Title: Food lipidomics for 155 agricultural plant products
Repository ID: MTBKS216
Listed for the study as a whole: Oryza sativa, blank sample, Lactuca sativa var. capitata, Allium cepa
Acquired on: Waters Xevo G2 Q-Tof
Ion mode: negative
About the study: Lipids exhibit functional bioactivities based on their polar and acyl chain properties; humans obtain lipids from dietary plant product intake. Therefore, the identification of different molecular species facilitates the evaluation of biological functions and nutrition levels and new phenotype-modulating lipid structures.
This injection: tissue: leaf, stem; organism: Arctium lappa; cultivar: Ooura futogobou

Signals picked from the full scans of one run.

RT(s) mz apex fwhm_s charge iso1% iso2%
528 938.5325 3.3e2 5 - - -
528 125.0336 2.9e2 2 - - -
528 792.4195 2.1e2 2 - - -
528 144.8796 3.1e2 4 - - -
528 134.0344 2.4e2 1 - - -
529 697.4779 5.0e2 9 - - -
529 756.4427 3.2e2 4 - - -
529 106.0424 3.0e2 1 - - -
529 699.4960 1.6e2 1 - - -
529 696.4687 6.2e2 8 - - -
529 171.0671 1.7e2 1 - - -
530 123.0564 2.1e2 1 - - -
530 670.4528 2.3e2 2 - - -
530 739.4577 2.1e2 2 - - -
530 1050.8580 1.5e2 1 - - -
530 100.9367 2.8e2 1 - - -
531 158.9751 3.3e2 2 - - -
531 735.4480 1.5e2 2 - - -
531 669.4539 4.4e2 1 - - -
532 144.8774 2.9e2 2 - - -
532 199.8050 2.4e2 2 - - -
533 951.4862 2.1e2 1 - - -
533 938.5531 2.5e2 1 - - -
533 758.4624 1.9e2 2 - - -
533 322.7179 2.0e2 3 - - -
534 699.4857 1.7e2 3 - - -
534 753.4176 1.7e2 1 - - -
534 322.7110 2.7e2 3 - - -
534 187.9418 3.9e2 2 - - -
534 673.4782 2.5e2 4 - - -
534 769.4345 2.6e2 2 - - -
534 791.4143 1.8e2 3 - - -
535 939.5424 2.0e2 3 - - -
535 195.8137 2.5e2 4 - - -
535 691.4373 2.4e2 1 - - -
535 137.0117 2.2e2 2 - - -
535 197.8057 3.1e2 2 - - -
535 138.0210 1.8e2 2 - - -
536 694.4599 2.7e2 4 - - -
536 698.4896 2.2e2 3 - - -
536 136.0515 2.4e2 1 - - -
536 669.4460 4.6e2 4 - - -
536 320.7163 2.5e2 2 - - -
536 123.0520 1.5e2 1 - - -
537 951.5149 1.6e2 4 - - -
537 158.9764 3.6e2 6 - - -
537 121.0277 1.7e2 3 - - -
537 146.9678 1.6e2 4 - - -
537 144.8836 3.5e2 3 - - -
537 197.8104 2.5e2 3 - - -
537 150.0664 1.6e2 4 - - -
537 755.4291 1.5e2 2 - - -
538 182.8378 1.5e2 2 - - -
538 122.0342 2.5e2 2 - - -
538 670.4468 1.6e2 3 - - -
538 1402.0099 1.5e2 3 - - -
538 734.4600 2.1e2 2 - - -
539 148.0485 4.4e2 2 - - -
539 732.4407 1.6e2 2 - - -
539 696.4713 5.4e2 2 - - -
539 673.4717 3.1e2 3 - - -
539 219.8472 2.3e2 1 - - -
539 106.0441 1.6e2 2 - - -
539 187.9392 2.6e2 1 - - -
540 195.8104 3.0e2 1 - - -
540 952.5160 3.0e2 5 - - -
540 322.7182 2.6e2 3 - - -
540 938.5308 2.2e2 2 - - -
540 756.4429 1.7e2 3 - - -
540 670.4540 4.2e2 1 - - -
540 754.4236 2.6e2 2 - - -
540 127.0462 2.0e2 2 - - -
541 123.0595 2.6e2 2 - - -
541 699.4849 1.7e2 3 - - -
541 106.0390 3.7e2 1 - - -
541 146.9644 2.3e2 2 - - -
543 144.8832 3.4e2 2 - - -
543 148.0488 1.5e2 3 - - -
543 938.5223 3.1e2 2 - - -
543 106.0452 3.7e2 1 - - -
544 734.4596 2.6e2 3 - - -
544 691.4336 1.9e2 1 - - -
544 125.0416 2.8e2 3 - - -
544 124.0528 2.2e2 1 - - -
544 669.4421 6.3e2 4 - - -
544 791.4312 2.7e2 2 - - -
544 673.4830 2.3e2 2 - - -
545 320.7133 3.0e2 2 - - -
545 219.8433 2.1e2 2 - - -
545 197.8089 4.5e2 3 - - -
545 322.7146 2.5e2 2 - - -
545 162.8417 1.8e2 2 - - -
545 109.0448 6.3e2 2 - - -
545 670.4509 4.0e2 3 - - -
545 134.0360 3.4e2 2 - - -
545 691.4497 2.4e2 1 - - -
545 698.4756 2.3e2 2 - - -
545 121.0422 1.9e2 4 - - -
545 122.0379 2.3e2 3 - - -
545 137.0092 1.7e2 3 - - -
546 128.0350 1.8e2 2 - - -
546 100.9318 3.8e2 3 - - -
546 320.7172 3.3e2 1 - - -
546 758.4613 1.5e2 4 - - -
546 158.9771 4.3e2 2 - - -
546 136.0472 3.4e2 2 - - -
546 691.4312 2.1e2 2 - - -
547 130.0408 2.3e2 2 - - -
547 769.4352 2.0e2 3 - - -
547 937.5269 4.2e2 1 - - -
547 545.4931 1.9e2 5 - - -
547 187.9402 2.3e2 3 - - -
547 952.4907 1.8e2 2 - - -
547 674.4627 2.3e2 1 - - -
547 216.9118 2.0e2 3 - - -
547 756.4214 1.8e2 3 - - -
547 146.9665 1.8e2 3 - - -
548 142.8837 3.5e2 6 - - -
548 157.9334 1.7e2 2 - - -
548 734.4560 2.3e2 2 - - -
549 127.0534 2.0e2 2 - - -
549 669.4599 3.4e2 3 - - -
549 952.5032 2.2e2 5 - - -
549 699.4685 1.5e2 3 - - -
549 320.7141 2.9e2 2 - - -
550 106.0428 2.6e2 2 - - -
550 758.4404 2.6e2 2 - - -
550 120.0578 2.0e2 3 - - -
550 148.0519 1.7e2 2 - - -
550 107.0247 1.7e2 2 - - -
550 937.5218 3.6e2 2 - - -
550 1477.0706 2.2e2 2 - - -
551 123.0562 2.1e2 1 - - -
551 182.8383 1.6e2 1 - - -
551 951.5111 2.1e2 1 - - -
551 139.0055 2.0e2 1 - - -
551 125.0362 1.6e2 1 - - -
552 219.8469 2.0e2 1 - - -
552 100.9347 5.1e2 1 - - -
552 195.8132 2.1e2 2 - - -
552 940.5483 1.5e2 3 - - -
552 951.5330 2.5e2 4 - - -
552 699.5069 1.7e2 2 - - -
552 696.4632 4.3e2 3 - - -
552 137.0100 2.3e2 2 - - -
553 144.8842 4.1e2 2 - - -
553 729.4124 1.8e2 2 - - -
553 694.4539 4.2e2 2 - - -
553 255.8223 4.9e2 2 - - -
553 937.5355 4.5e2 4 - - -
553 134.0311 1.9e2 1 - - -
553 197.8106 3.3e2 3 - - -
554 123.0588 1.7e2 2 - - -
554 952.5171 2.7e2 2 - - -
554 144.8812 5.7e2 2 - - -
554 130.0409 1.5e2 2 - - -
555 939.5419 1.6e2 2 - - -
555 938.5267 3.4e2 1 - - -
555 793.4232 2.4e2 2 - - -
556 113.0022 1.7e2 2 - - -
557 322.7163 2.4e2 8 - - -
557 734.4575 2.0e2 3 - - -
557 106.0402 2.5e2 2 - - -
557 124.0539 2.1e2 3 - - -
558 673.4756 3.8e2 3 - - -
558 698.4835 3.8e2 3 - - -
558 545.4944 2.1e2 2 - - -
558 694.4555 4.7e2 3 - - -
558 123.0583 3.4e2 1 - - -
558 320.7198 3.0e2 5 - - -
558 195.8101 2.5e2 3 - - -
558 697.4882 4.1e2 3 - - -
558 293.1782 2.0e2 2 - - -
558 127.0532 1.9e2 4 - - -
558 871.6226 1.8e2 2 - - -
559 954.5203 1.9e2 2 - - -
559 937.5414 3.6e2 6 - - -
560 691.4322 2.4e2 4 - - -
560 123.0544 1.5e2 6 - - -
560 134.0376 4.1e2 2 - - -
560 952.5258 2.5e2 1 - - -
560 187.9421 2.2e2 3 - - -
560 938.5180 5.2e2 2 - - -
560 670.4651 4.3e2 2 - - -
560 322.7196 2.8e2 2 - - -
560 1432.0507 1.7e2 1 - - -
561 142.8834 2.4e2 2 - - -
561 1446.9689 1.5e2 1 - - -
561 1430.0328 3.4e2 4 - - -
561 148.0532 1.8e2 3 - - -
561 187.9446 1.6e2 1 - - -
561 939.5217 3.2e2 2 - - -
562 144.8826 5.0e2 4 - - -
562 219.8453 2.7e2 2 - - -
562 199.8058 1.6e2 4 - - -
562 691.4395 2.3e2 2 - - -
562 758.4733 1.9e2 3 - - -
563 322.7152 2.2e2 3 - - -
563 139.0082 1.6e2 1 - - -
563 729.4334 1.6e2 2 - - -
